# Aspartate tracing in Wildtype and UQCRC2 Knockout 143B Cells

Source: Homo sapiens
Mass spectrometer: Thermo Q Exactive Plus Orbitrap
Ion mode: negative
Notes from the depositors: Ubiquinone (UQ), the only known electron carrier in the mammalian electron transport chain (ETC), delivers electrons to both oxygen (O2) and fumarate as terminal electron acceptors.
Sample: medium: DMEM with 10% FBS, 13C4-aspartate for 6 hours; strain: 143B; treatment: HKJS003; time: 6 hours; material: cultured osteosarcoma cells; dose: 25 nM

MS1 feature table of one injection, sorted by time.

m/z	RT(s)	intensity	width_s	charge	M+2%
90.922	896	2.6e4	20	-	-
76.990	896	2.5e4	22	-	-
88.002	897	2.9e4	51	-	-
157.115	899	5.1e4	6	-	-
110.999	899	4.8e4	107	-	-
133.064	899	3.4e4	39	-	-
109.028	899	3.3e4	9	-	-
130.058	899	2.3e4	10	-	-
159.101	900	1.4e5	95	-	-
145.050	902	7.9e4	6	-	-
157.128	902	6.4e4	9	-	-
214.070	902	3.5e4	42	-	-
258.856	902	2.6e4	4	-	-
122.043	902	2.3e4	6	-	-
151.075	903	4.3e4	93	-	-
175.061	905	7.6e4	15	-	-
150.066	905	6.1e4	18	-	-
157.115	905	5.9e4	15	-	-
160.050	905	5.3e4	7	-	-
189.077	905	4.5e4	12	-	-
186.077	905	4.5e4	16	-	-
108.019	905	4.3e4	6	-	-
144.055	905	4.3e4	13	-	-
125.034	905	3.6e4	20	-	-
198.077	905	3.2e4	7	-	-
120.044	905	2.7e4	19	-	-
166.061	905	2.6e4	13	-	-
138.066	905	2.5e4	6	-	-
75.993	905	2.4e4	47	-	-
99.924	906	1.6e5	16	-	-
196.928	906	2.7e4	12	-	-
87.044	908	1.7e5	9	-	-
147.066	909	6.9e4	15	-	-
142.094	909	2.7e4	29	-	-
198.112	909	2.3e4	15	-	-
101.023	910	2.5e5	28	-	-
118.925	910	1.8e5	44	-	-
137.890	910	3.8e4	31	-	-
186.157	910	3.1e4	10	-	-
164.115	910	2.8e4	53	-	-
127.050	910	2.4e4	16	-	-
76.990	912	3.2e4	12	-	-
162.959	912	2.7e4	23	-	-
201.149	912	2.5e4	28	-	-
201.077	912	2.5e4	16	-	-
195.138	913	2.7e4	19	-	-
157.129	915	5.2e4	6	-	-
116.923	915	3.7e4	18	-	-
133.013	915	3.2e4	10	-	-
178.883	915	2.8e4	32	-	-
176.894	916	4.6e4	200	-	-
197.154	916	3.0e4	9	-	-
72.008	916	2.5e4	6	-	-
164.107	916	2.4e4	15	-	-
99.924	919	1.9e5	32	-	-
200.173	919	3.9e4	92	-	-
156.102	919	2.8e4	48	-	-
99.080	919	2.7e4	7	-	-
172.976	919	2.5e4	10	-	-
136.050	921	1.3e5	10	-	-
134.035	921	1.3e5	9	-	-
131.034	921	1.2e5	6	-	-
202.072	921	7.9e4	6	-	-
119.024	921	6.8e4	6	-	-
107.043	921	6.6e4	7	-	-
186.077	921	6.2e4	6	-	-
110.035	921	5.9e4	10	-	-
144.055	921	5.4e4	9	-	-
97.039	921	4.7e4	10	-	-
177.077	921	4.4e4	6	-	-
136.995	921	2.9e4	35	-	-
84.008	921	2.6e4	45	-	-
255.100	921	2.5e4	7	-	-
175.061	922	7.3e4	9	-	-
187.061	922	5.9e4	9	-	-
133.039	922	4.5e4	6	-	-
179.056	922	3.6e4	6	-	-
135.944	922	3.4e4	51	-	-
152.034	922	2.8e4	13	-	-
184.097	922	2.8e4	28	-	-
201.077	922	2.6e4	7	-	-
126.018	922	2.5e4	6	-	-
150.055	922	2.3e4	32	-	-
173.045	924	3.9e4	7	-	-
99.007	924	3.8e4	63	-	-
228.088	924	2.8e4	6	-	-
108.020	925	3.2e4	13	-	-
196.928	925	2.9e4	22	-	-
195.138	925	2.6e4	10	-	-
87.044	927	1.9e5	36	-	-
151.050	927	3.5e4	20	-	-
165.054	927	2.8e4	34	-	-
153.091	928	1.4e5	28	-	-
192.102	928	3.7e4	69	-	-
255.246	928	3.3e4	16	-	-
119.033	928	2.4e4	7	-	-
109.028	929	3.0e4	55	-	-
139.006	929	2.9e4	9	-	-
115.002	929	2.5e4	29	-	-
152.982	931	2.4e4	6	-	-
157.128	932	5.9e4	9	-	-
157.115	932	5.4e4	10	-	-
116.922	932	3.8e4	7	-	-
72.008	932	2.4e4	13	-	-
133.013	934	2.4e4	19	-	-
186.157	935	3.5e4	20	-	-
181.086	935	3.0e4	41	-	-
149.059	935	2.8e4	23	-	-
255.245	936	3.4e4	29	-	-
108.019	937	4.3e4	15	-	-
211.169	937	2.3e4	10	-	-
131.035	938	1.2e5	4	-	-
107.024	938	5.6e4	6	-	-
124.050	938	5.4e4	9	-	-
173.046	938	4.2e4	4	-	-
198.077	938	4.1e4	4	-	-
186.077	938	3.6e4	12	-	-
97.039	938	3.3e4	15	-	-
119.024	938	3.2e4	12	-	-
144.055	938	3.2e4	9	-	-
93.008	938	3.1e4	7	-	-
122.043	938	2.4e4	15	-	-
194.914	940	2.6e4	9	-	-
123.019	940	2.3e4	15	-	-
157.129	941	6.0e4	12	-	-
91.930	941	2.9e4	69	-	-
84.008	941	2.4e4	9	-	-
77.968	943	3.2e4	74	-	-
116.921	943	3.1e4	6	-	-
143.034	943	2.6e4	10	-	-
130.058	944	3.2e4	16	-	-
214.070	946	2.9e4	12	-	-
159.892	946	2.4e4	10	-	-
99.924	947	2.0e5	16	-	-
116.931	947	4.7e4	6	-	-
218.851	947	2.6e4	6	-	-
147.066	950	5.7e4	16	-	-
133.064	950	3.3e4	44	-	-
144.065	950	3.1e4	42	-	-
76.990	950	3.1e4	36	-	-
131.035	951	1.1e5	7	-	-
120.055	951	1.0e5	28	-	-
107.024	951	7.5e4	12	-	-
119.024	951	7.5e4	12	-	-
186.077	951	5.1e4	15	-	-
93.008	951	4.7e4	15	-	-
177.077	951	4.7e4	16	-	-
116.024	951	4.6e4	9	-	-
202.072	951	4.3e4	15	-	-
149.046	951	4.2e4	16	-	-
166.061	951	3.8e4	13	-	-
144.055	951	3.7e4	12	-	-
138.066	951	3.5e4	7	-	-
126.029	951	3.4e4	9	-	-
216.088	951	2.7e4	15	-	-
135.055	951	2.5e4	13	-	-
198.112	951	2.4e4	10	-	-
120.044	953	2.4e4	10	-	-
108.019	954	5.3e4	12	-	-
107.043	954	5.1e4	26	-	-
255.246	954	3.6e4	39	-	-
111.080	954	2.7e4	6	-	-
127.050	954	2.6e4	13	-	-
97.064	954	2.5e4	10	-	-
194.914	954	2.4e4	34	-	-
144.073	959	4.4e4	54	-	-
146.035	959	3.6e4	25	-	-
162.959	959	3.1e4	10	-	-
100.924	959	2.8e4	12	-	-
84.008	959	2.8e4	22	-	-
237.134	959	2.7e4	19	-	-
143.034	960	2.6e4	12	-	-
118.925	962	1.9e5	39	-	-
157.115	962	6.5e4	16	-	-
116.931	962	3.8e4	15	-	-
88.002	962	3.0e4	35	-	-
157.131	962	2.6e4	6	-	-
153.054	962	2.5e4	18	-	-
116.933	963	2.7e4	6	-	-
211.169	964	2.9e4	13	-	-
152.982	964	2.6e4	13	-	-
195.138	964	2.5e4	32	-	-
186.084	966	2.6e4	47	-	-
159.892	966	2.6e4	6	-	-
74.992	967	1.4e5	32	-	-
131.035	967	9.0e4	6	-	-
149.046	967	4.5e4	6	-	-
151.075	967	2.9e4	15	-	-
164.115	969	2.6e4	20	-	-
99.924	970	1.7e5	12	-	-
157.115	972	5.5e4	12	-	-
123.901	972	3.0e4	15	-	-
128.070	972	2.5e4	6	-	-
114.950	972	2.4e4	6	-	-
131.035	973	9.8e4	7	-	-
199.850	973	2.8e4	7	-	-
152.070	973	2.5e4	6	-	-
191.056	973	2.5e4	9	-	-
115.002	973	2.5e4	7	-	-
177.902	973	2.4e4	10	-	-
